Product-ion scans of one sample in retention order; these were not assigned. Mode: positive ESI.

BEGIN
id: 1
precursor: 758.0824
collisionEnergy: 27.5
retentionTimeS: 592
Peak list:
60.0816;1
86.0971;5
125.0002;1
146.9820;2
184.0737;100
577.5641;1
END

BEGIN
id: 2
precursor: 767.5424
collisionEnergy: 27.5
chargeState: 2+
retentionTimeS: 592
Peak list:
146.9821;100
184.0741;12
549.4894;22
571.4711;55
575.5046;19
597.4865;53
695.4638;33
721.4794;30
754.5367;29
780.5521;27
END

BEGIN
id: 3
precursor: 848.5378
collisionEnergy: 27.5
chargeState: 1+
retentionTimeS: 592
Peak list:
71.0738;4
86.0971;35
97.0087;3
146.9821;100
207.0400;5
571.4682;3
575.5045;29
597.4867;89
721.4791;45
780.5529;28
END

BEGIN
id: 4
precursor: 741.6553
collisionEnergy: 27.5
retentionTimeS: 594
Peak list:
86.0972;10
97.0065;5
104.1075;2
146.9821;13
162.9561;3
184.0738;100
185.0772;35
186.0780;24
187.0816;3
571.4701;2
END

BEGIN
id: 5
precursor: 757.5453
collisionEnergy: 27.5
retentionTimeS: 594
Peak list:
65.9991;11
86.0972;45
146.9821;100
148.9864;11
184.0738;59
571.4711;22
573.4774;9
574.4808;18
577.5640;43
701.5565;19
END

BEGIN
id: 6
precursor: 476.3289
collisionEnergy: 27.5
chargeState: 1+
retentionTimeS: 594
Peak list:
52.9474;6
89.0604;10
97.0066;16
224.7993;6
291.1153;23
347.1778;100
385.8526;6
403.2407;27
407.2350;30
463.2993;8
END

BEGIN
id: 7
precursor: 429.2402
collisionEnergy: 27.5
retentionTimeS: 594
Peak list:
52.9500;23
65.0226;21
97.0086;100
102.1283;22
163.1273;22
187.0134;23
224.8768;37
280.1480;25
331.0866;23
359.0290;31
END

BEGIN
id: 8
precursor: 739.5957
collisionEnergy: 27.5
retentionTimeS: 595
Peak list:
60.0816;1
86.0971;5
104.1075;1
125.0002;2
184.0737;100
185.0771;13
END

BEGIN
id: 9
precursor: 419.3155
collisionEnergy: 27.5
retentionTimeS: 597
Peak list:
57.0708;42
71.0863;100
85.1018;43
97.0062;38
97.0098;11
149.0237;47
167.0342;7
209.0817;11
253.7260;5
264.7548;5
END

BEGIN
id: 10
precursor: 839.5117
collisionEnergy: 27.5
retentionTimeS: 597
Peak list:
86.0971;37
97.0051;8
97.0087;19
146.9820;100
162.9562;11
226.9516;8
549.4891;26
571.4711;80
695.4638;44
754.5369;31
END

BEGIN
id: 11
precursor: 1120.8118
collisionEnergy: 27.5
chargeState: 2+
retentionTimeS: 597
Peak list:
439.2229;6
549.4890;31
550.4925;11
571.4708;92
572.4741;34
695.4634;73
696.4666;31
754.5367;100
755.5401;50
756.5427;5
END

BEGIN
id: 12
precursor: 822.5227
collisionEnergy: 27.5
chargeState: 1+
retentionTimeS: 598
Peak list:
65.9358;2
71.0737;2
86.0971;33
146.9820;100
207.0397;4
439.2228;4
549.4890;34
571.4709;83
695.4635;44
754.5369;30
END

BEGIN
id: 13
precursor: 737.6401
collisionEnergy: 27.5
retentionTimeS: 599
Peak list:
60.0816;1
86.0971;5
125.0001;2
184.0738;100
185.0771;2
186.0779;2
END

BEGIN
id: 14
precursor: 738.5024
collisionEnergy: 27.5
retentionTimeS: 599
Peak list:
60.0816;1
86.0971;5
104.1075;1
125.0001;2
184.0736;100
END

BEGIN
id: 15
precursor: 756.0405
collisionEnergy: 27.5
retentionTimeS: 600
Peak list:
86.0971;30
146.9820;100
147.9853;6
184.0737;5
207.0397;5
550.4922;18
571.4706;7
572.4741;33
573.4771;10
696.4666;8
END

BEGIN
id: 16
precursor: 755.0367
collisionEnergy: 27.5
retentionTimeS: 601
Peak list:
86.0971;30
95.0861;4
146.9820;100
207.0396;4
549.4888;16
550.4922;9
571.4708;31
572.4741;16
695.4633;7
696.4666;5
END

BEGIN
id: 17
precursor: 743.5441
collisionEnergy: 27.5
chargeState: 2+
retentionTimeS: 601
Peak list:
146.9821;21
184.0737;100
185.0771;4
549.4893;7
571.4710;19
572.4740;5
695.4634;12
732.5555;5
754.5363;12
755.5404;3
END

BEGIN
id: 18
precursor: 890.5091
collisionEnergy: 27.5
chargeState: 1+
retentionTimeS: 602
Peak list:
71.0737;3
86.0971;36
95.0862;4
97.0076;13
146.9820;100
439.2225;6
549.4891;34
571.4707;88
695.4631;53
754.5370;53
END

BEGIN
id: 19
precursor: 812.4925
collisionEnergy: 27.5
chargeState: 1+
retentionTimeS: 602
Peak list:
86.0972;34
97.0071;15
146.9821;100
184.0742;6
207.0399;5
549.4891;32
571.4711;65
695.4631;49
734.4728;15
754.5371;38
END

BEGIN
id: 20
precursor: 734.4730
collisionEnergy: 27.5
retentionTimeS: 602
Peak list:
60.0816;1
86.0971;5
87.1004;1
125.0002;2
184.0737;100
185.0771;26
186.0779;10
734.4719;2
END

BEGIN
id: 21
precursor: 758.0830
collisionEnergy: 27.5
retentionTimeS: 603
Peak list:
60.0816;1
86.0971;5
125.0002;1
146.9820;2
184.0737;100
END

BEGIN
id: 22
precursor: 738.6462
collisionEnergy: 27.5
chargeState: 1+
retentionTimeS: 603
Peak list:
60.0816;1
86.0971;4
104.1075;1
125.0002;2
184.0737;100
END

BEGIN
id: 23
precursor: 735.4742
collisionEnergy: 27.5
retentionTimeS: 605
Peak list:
60.0817;1
86.0972;6
87.1005;1
125.0003;2
167.9802;3
184.0738;100
185.0772;36
186.0781;26
187.0815;4
735.4756;12
END

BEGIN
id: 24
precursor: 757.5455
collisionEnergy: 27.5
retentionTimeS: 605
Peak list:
86.0972;39
146.9821;100
147.9854;11
148.9863;15
184.0738;47
552.4988;13
571.4703;19
574.4810;22
577.5642;27
701.5563;15
END

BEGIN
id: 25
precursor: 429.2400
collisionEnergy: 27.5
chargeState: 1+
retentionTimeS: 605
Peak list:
65.9971;18
65.9990;100
70.9312;9
97.0063;23
97.0092;17
164.9209;13
177.1292;10
187.9316;11
224.8763;9
317.1369;22
END

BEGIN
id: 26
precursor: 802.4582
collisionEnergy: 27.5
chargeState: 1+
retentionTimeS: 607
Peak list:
97.0072;7
167.9801;7
185.9909;4
301.2120;3
413.2083;5
415.2230;3
478.2314;8
480.2477;3
691.4292;3
734.4721;100
END

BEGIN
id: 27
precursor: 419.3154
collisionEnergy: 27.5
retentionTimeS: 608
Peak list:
57.0708;40
71.0864;100
85.1019;49
97.0071;27
127.1484;7
149.0237;57
165.0767;6
191.0706;9
209.0811;13
251.0477;6
END

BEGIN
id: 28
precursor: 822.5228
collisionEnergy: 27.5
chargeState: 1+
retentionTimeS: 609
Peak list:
71.0738;2
86.0971;34
146.9821;100
207.0398;4
237.2215;2
439.2231;5
549.4890;34
571.4710;80
695.4637;41
754.5369;32
END

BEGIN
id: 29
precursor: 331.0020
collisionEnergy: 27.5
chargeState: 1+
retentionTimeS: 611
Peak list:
80.9485;2
97.0077;11
98.9848;100
116.9951;2
159.0421;24
174.9928;8
176.9898;15
215.0842;3
228.8354;3
237.0477;3
END

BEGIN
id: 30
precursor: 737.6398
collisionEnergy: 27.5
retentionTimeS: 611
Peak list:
60.0816;1
86.0970;4
97.0063;2
104.1075;1
125.0000;1
184.0738;100
185.0773;2
186.0783;3
END

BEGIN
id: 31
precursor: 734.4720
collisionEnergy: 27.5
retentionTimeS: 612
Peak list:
60.0816;1
86.0971;5
87.1005;1
125.0002;2
184.0737;100
185.0771;26
186.0780;11
734.4719;4
END

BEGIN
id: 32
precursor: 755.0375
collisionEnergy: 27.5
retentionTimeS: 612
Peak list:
86.0971;31
95.0862;4
146.9821;100
207.0397;5
549.4891;17
550.4926;11
571.4711;27
572.4744;20
695.4632;6
696.4669;5
END

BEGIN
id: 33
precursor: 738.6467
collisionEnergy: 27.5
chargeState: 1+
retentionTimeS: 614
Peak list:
60.0817;1
86.0971;4
104.1075;1
125.0002;1
184.0738;100
END

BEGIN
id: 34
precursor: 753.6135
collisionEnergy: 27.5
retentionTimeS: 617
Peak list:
86.0971;5
125.0002;1
184.0737;100
END

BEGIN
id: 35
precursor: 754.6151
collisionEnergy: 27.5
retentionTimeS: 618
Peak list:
86.0971;20
95.0861;2
146.9820;47
184.0737;100
185.0771;13
207.0397;2
439.2226;2
549.4890;12
571.4709;23
695.4636;5
END

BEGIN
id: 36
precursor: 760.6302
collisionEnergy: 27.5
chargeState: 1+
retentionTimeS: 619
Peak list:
86.0971;11
146.9821;4
158.9644;2
184.0738;100
185.0772;24
186.0781;8
216.9230;4
226.9518;6
577.5639;22
701.5571;8
END

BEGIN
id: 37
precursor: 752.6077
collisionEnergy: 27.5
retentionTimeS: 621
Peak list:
60.0817;1
86.0971;4
125.0003;1
184.0737;100
END

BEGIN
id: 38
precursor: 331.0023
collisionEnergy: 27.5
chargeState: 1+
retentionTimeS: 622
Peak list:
65.9257;19
97.0057;3
97.0090;3
98.9848;100
100.9890;2
116.9952;4
159.0421;24
174.9927;6
176.9897;12
215.0830;4
END

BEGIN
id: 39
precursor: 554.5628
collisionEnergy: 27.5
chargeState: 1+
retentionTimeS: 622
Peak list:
97.0080;33
223.0644;28
253.2645;38
254.2485;99
271.2752;65
281.2954;39
282.2797;100
299.3061;40
355.0705;33
509.5056;29
END

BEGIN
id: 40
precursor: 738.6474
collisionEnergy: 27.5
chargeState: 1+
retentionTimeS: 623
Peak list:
60.0816;1
86.0971;4
104.1075;1
125.0002;1
164.0086;1
184.0737;100
END

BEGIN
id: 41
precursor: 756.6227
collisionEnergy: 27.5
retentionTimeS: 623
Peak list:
86.0972;8
87.1005;2
97.0085;2
146.9821;10
184.0738;100
185.0772;33
186.0780;24
187.0813;3
551.4960;2
573.4775;4
END

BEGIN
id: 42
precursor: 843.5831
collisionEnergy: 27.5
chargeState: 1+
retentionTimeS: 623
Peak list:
66.0223;3
66.0243;3
86.0971;33
146.9821;100
207.0397;4
474.2984;4
570.5487;31
592.5305;84
716.5229;41
775.5965;35
END

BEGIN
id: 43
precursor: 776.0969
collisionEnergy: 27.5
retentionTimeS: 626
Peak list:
86.0971;30
95.0862;3
146.9821;100
207.0397;5
570.5486;17
571.5521;7
592.5306;32
593.5339;14
716.5231;7
717.5265;4
END

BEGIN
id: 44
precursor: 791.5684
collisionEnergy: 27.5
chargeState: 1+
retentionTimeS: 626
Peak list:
71.0738;3
86.0972;44
97.0078;5
146.9822;8
162.9561;100
184.0740;10
570.5468;8
608.5013;3
732.4976;20
791.5703;4
END

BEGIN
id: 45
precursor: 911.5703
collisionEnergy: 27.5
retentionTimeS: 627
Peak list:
71.0737;3
86.0972;35
97.0084;3
146.9821;100
207.0400;6
474.2991;5
570.5487;36
592.5305;89
716.5234;58
775.5960;51
END

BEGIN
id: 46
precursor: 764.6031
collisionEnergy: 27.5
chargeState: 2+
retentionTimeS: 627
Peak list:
146.9821;43
184.0738;100
570.5482;10
571.4709;10
592.5304;29
695.4640;6
705.4844;7
716.5229;19
754.5377;7
775.5963;19
END

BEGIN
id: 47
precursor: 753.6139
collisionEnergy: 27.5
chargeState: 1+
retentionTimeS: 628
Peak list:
86.0971;4
125.0002;1
184.0737;100
END

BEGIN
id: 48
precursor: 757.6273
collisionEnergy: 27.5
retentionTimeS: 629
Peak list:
86.0971;8
87.1004;2
97.0049;2
97.0082;5
125.0001;2
146.9820;6
184.0737;100
185.0771;40
186.0780;39
187.0815;9
END

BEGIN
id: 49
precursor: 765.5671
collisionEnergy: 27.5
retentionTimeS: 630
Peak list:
86.0972;30
97.0062;6
146.9821;89
184.0737;100
185.0774;8
570.5482;9
571.4717;12
572.4748;6
592.5305;17
593.5347;10
END

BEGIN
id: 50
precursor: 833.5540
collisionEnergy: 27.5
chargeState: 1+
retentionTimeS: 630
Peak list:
86.0971;31
97.0077;5
146.9820;100
184.0738;5
207.0393;7
474.2986;4
570.5488;34
592.5305;86
716.5229;46
775.5970;40
END

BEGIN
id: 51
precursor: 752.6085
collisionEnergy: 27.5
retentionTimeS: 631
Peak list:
60.0816;1
86.0971;4
125.0002;1
184.0737;100
END

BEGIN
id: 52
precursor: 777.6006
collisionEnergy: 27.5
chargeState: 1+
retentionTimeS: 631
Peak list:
86.0971;29
87.1005;6
146.9821;100
147.9854;9
148.9863;8
571.5518;6
572.5553;22
593.5342;12
594.5371;43
718.5298;11
END

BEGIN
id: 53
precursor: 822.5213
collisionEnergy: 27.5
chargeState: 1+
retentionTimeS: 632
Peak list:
86.0971;37
97.0079;10
146.9821;100
184.0738;38
207.0398;5
439.2226;6
549.4896;33
571.4711;86
695.4636;43
754.5375;35
END

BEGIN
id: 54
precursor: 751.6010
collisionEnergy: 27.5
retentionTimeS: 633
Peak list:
86.0971;5
97.0067;2
125.0001;1
146.9819;1
184.0738;100
END

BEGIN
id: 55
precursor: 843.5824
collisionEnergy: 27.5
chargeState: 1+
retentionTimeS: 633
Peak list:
71.0738;2
86.0971;32
97.0070;2
146.9820;100
207.0398;4
474.2982;4
570.5484;31
592.5305;86
716.5229;45
775.5964;35
END

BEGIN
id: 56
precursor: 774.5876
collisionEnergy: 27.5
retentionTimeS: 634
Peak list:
86.0971;30
146.9821;100
184.0737;7
207.0400;4
473.2921;4
569.5422;26
591.5242;50
592.5317;3
715.5172;13
774.5911;6
END

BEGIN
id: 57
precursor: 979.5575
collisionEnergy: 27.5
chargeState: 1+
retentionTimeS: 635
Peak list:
86.0971;29
97.0071;15
146.9820;80
570.5486;25
592.5307;92
716.4598;3
716.5233;75
717.5272;4
775.5964;100
776.6008;5
END

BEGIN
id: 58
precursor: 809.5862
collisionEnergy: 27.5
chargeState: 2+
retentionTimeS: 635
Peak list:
146.9821;35
184.0738;100
185.0773;10
570.5496;12
592.5305;41
593.5342;4
716.5233;32
717.5237;6
775.5966;41
776.6035;6
END

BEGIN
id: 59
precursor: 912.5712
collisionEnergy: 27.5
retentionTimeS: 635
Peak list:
86.0971;38
146.9821;100
570.5479;9
571.5526;20
592.5302;25
593.5340;73
716.5214;8
717.5265;39
775.5939;8
776.6001;49
END

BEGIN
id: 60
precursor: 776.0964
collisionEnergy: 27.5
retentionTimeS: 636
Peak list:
86.0971;31
146.9820;100
207.0397;5
474.2982;3
570.5485;16
571.5519;8
592.5304;29
593.5338;16
716.5230;7
717.5264;5
END

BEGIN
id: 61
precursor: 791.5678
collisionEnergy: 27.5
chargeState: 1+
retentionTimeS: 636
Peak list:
86.0972;40
97.0059;6
97.0093;3
146.9820;7
162.9561;100
184.0738;4
570.5474;9
606.5554;6
732.4967;18
791.5680;3
END

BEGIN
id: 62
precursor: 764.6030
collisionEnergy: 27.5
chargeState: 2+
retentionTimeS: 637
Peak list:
146.9821;34
184.0738;100
570.5486;9
571.4711;6
592.5303;24
593.5341;4
705.4840;7
716.5232;17
753.6150;5
775.5962;16
END

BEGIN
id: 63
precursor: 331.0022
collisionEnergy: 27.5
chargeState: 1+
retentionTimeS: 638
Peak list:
80.9485;3
97.0068;4
98.9848;100
116.9952;3
159.0420;25
174.9925;7
176.9897;12
215.0833;2
216.0867;2
237.0471;2
END

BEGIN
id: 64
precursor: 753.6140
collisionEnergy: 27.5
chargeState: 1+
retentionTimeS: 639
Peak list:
60.0816;1
86.0971;4
125.0002;2
184.0737;100
END

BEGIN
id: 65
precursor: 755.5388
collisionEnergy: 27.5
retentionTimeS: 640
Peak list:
60.0816;1
86.0971;5
87.1004;1
125.0002;2
146.9820;1
184.0737;100
185.0771;25
186.0779;10
END

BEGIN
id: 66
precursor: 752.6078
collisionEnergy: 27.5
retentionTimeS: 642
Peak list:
60.0816;1
86.0971;5
125.0002;2
184.0737;100
END

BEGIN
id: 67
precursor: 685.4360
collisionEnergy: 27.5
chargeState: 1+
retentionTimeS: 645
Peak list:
570.5484;1
685.4372;100
END

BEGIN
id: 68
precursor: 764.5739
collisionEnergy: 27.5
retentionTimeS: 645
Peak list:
60.0817;5
102.1283;100
146.9821;2
184.0738;3
END

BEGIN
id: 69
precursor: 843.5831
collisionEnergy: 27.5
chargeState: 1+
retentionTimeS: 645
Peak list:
86.0971;33
97.0091;3
146.9821;100
207.0398;4
474.2986;3
570.5488;32
592.5305;89
716.5231;46
718.4760;3
775.5967;40
END

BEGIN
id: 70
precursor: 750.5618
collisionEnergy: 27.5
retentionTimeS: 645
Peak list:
88.0764;3
88.1128;100
216.9235;1
387.2901;2
495.2671;1
END

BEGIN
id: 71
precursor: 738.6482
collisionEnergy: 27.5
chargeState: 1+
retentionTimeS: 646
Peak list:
74.0973;14
75.1006;2
86.0972;6
97.0090;1
104.1076;1
146.9821;5
184.0738;100
279.2690;1
679.4687;2
END

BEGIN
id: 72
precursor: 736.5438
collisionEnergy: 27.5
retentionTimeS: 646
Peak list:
74.0972;100
97.0079;2
184.0736;2
495.2669;2
551.3297;2
607.3932;1
END

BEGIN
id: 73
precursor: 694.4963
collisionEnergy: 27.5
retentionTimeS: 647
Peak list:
55.0297;4
97.0074;5
439.2043;15
495.2669;100
551.3297;83
555.3246;8
607.3922;48
611.3873;11
663.4548;12
667.4498;6
END

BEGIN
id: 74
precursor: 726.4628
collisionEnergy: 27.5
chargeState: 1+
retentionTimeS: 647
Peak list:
95.0862;1
97.0080;7
146.9822;1
164.0087;2
229.2914;2
337.2748;1
543.4938;2
611.7558;1
685.4366;100
685.4885;1
END

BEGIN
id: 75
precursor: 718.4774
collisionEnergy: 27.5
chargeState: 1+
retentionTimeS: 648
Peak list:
86.0971;4
97.0056;1
124.9378;3
167.9800;15
184.0737;100
185.0772;5
185.9906;6
186.0780;2
675.4344;5
718.4768;53
END

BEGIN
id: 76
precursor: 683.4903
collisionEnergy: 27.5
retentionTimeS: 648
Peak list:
97.0082;31
441.2098;20
496.2697;30
497.2736;100
498.2761;78
553.3365;62
554.3393;94
609.3994;18
610.4016;65
666.4645;16
END

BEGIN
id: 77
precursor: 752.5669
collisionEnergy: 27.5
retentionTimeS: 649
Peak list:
86.0971;4
88.1128;6
89.1079;1
89.1161;1
125.0002;1
184.0737;100
END

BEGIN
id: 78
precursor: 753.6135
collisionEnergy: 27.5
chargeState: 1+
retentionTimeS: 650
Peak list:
60.0816;1
86.0971;4
125.0002;1
184.0737;100
END

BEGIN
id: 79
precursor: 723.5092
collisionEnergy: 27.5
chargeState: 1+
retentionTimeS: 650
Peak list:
59.0613;20
60.0565;26
60.0817;100
61.0769;31
97.0078;17
495.2681;24
496.2698;32
551.3293;24
552.3334;39
608.3950;25
END

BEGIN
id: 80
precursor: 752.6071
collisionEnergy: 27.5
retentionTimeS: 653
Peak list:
60.0817;1
72.0816;1
86.0971;5
88.1128;6
89.1079;1
89.1161;1
125.0001;1
184.0737;100
END

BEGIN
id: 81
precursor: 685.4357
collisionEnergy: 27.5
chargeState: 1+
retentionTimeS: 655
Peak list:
685.3138;1
685.4371;100
685.5348;1
685.5598;1
END

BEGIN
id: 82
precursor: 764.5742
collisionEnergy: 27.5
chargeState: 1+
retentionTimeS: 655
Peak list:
60.0817;5
102.1283;100
END

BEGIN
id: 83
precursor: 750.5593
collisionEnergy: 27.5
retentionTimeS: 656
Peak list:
88.0764;3
88.1128;100
97.0060;1
216.9233;2
226.9517;1
495.2672;2
551.3306;1
END

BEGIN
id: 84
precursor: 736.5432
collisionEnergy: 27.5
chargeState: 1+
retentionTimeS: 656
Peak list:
66.0197;3
74.0972;100
184.0741;2
495.2674;3
551.3299;2
607.3905;2
END

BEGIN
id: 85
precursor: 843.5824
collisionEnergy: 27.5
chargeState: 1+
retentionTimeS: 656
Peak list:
86.0972;33
97.0053;3
97.0086;9
146.9821;100
474.2982;3
570.5491;34
592.5306;88
716.5229;45
718.4753;4
775.5968;38
END

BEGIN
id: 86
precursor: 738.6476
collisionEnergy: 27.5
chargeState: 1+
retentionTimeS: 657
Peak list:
60.0817;1
74.0972;15
75.1005;2
86.0972;6
97.0076;1
104.1075;1
125.0002;1
146.9820;3
184.0738;100
679.4672;2
END

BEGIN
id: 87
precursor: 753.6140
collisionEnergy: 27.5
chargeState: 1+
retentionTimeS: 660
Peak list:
60.0817;1
86.0971;5
125.0002;1
184.0737;100
END

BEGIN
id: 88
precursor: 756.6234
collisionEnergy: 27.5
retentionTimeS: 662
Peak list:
60.0816;1
86.0971;9
87.1005;2
97.0087;2
125.0002;1
146.9819;3
184.0738;100
185.0772;35
186.0780;21
187.0819;3
END

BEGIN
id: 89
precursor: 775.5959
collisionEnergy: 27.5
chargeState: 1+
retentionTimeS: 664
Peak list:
71.0738;3
86.0972;31
97.0074;3
146.9821;100
207.0399;5
474.2980;4
570.5486;27
592.5305;51
716.5231;14
775.5953;6
END

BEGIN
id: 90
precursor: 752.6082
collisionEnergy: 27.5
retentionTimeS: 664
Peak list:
86.0971;4
88.1128;2
125.0002;2
184.0738;100
END

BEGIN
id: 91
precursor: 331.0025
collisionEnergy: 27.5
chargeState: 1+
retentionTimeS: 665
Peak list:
80.9486;5
97.0062;7
98.9847;100
100.9891;4
116.9953;3
159.0420;27
174.9924;6
176.9896;10
237.0471;2
275.1425;2
END

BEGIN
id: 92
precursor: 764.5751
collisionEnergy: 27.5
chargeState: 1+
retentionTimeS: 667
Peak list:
60.0817;5
97.0060;2
97.0094;1
102.1283;100
120.9668;2
146.9821;2
164.0087;2
184.0740;3
226.9518;1
623.5004;2
END

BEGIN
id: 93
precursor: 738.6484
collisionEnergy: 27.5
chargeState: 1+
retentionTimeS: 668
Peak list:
60.0816;2
74.0972;4
86.0971;6
97.0056;1
97.0086;1
104.1075;1
146.9820;3
184.0737;100
226.9517;1
679.4667;2
END

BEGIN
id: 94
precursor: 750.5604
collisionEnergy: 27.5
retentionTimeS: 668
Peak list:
88.0764;4
88.1128;100
90.9772;3
97.0082;2
158.9642;2
184.0742;2
216.9230;12
226.9518;11
495.2661;2
607.3905;2
END

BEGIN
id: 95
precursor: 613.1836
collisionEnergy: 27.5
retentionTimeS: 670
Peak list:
65.9840;100
90.9773;20
91.0580;65
97.0055;20
239.0957;29
240.0958;25
355.0714;21
356.0725;45
357.0695;30
358.0689;45
END

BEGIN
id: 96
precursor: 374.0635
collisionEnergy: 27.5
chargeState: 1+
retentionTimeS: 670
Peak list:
97.0079;88
98.9847;100
102.1281;25
164.9215;27
174.9924;34
201.7781;29
202.2128;25
212.1194;26
310.2175;24
352.6773;29
END

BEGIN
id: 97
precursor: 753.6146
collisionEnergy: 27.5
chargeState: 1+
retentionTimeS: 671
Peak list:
86.0971;4
125.0002;1
184.0737;100
END

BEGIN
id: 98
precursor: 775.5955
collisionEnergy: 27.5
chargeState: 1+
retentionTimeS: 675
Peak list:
71.0737;3
86.0972;31
97.0072;5
146.9821;100
207.0398;5
474.2993;4
570.5485;24
592.5303;50
716.5232;14
775.5956;6
END

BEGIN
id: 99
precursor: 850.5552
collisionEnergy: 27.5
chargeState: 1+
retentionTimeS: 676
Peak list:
71.0737;2
86.0971;33
95.0862;3
146.9821;100
207.0397;5
467.2543;3
577.5201;31
599.5023;79
723.4949;43
782.5687;33
END

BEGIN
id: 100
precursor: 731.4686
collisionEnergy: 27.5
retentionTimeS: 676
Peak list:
75.0431;2
75.0452;2
86.0971;5
97.0063;2
104.1077;2
184.0737;100
185.0776;3
619.3439;15
675.4058;51
731.4683;43
END

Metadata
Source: Homo sapiens
Mass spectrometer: Thermo Q Exactive Orbitrap
Run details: strain: TERT-hWA; method: ACN phase; reversed phase C18; positive mode; time: day 19; extract: ACN phase; treatment: adipogenic differentiation cocktail; material: Adipocyte spheroids
Data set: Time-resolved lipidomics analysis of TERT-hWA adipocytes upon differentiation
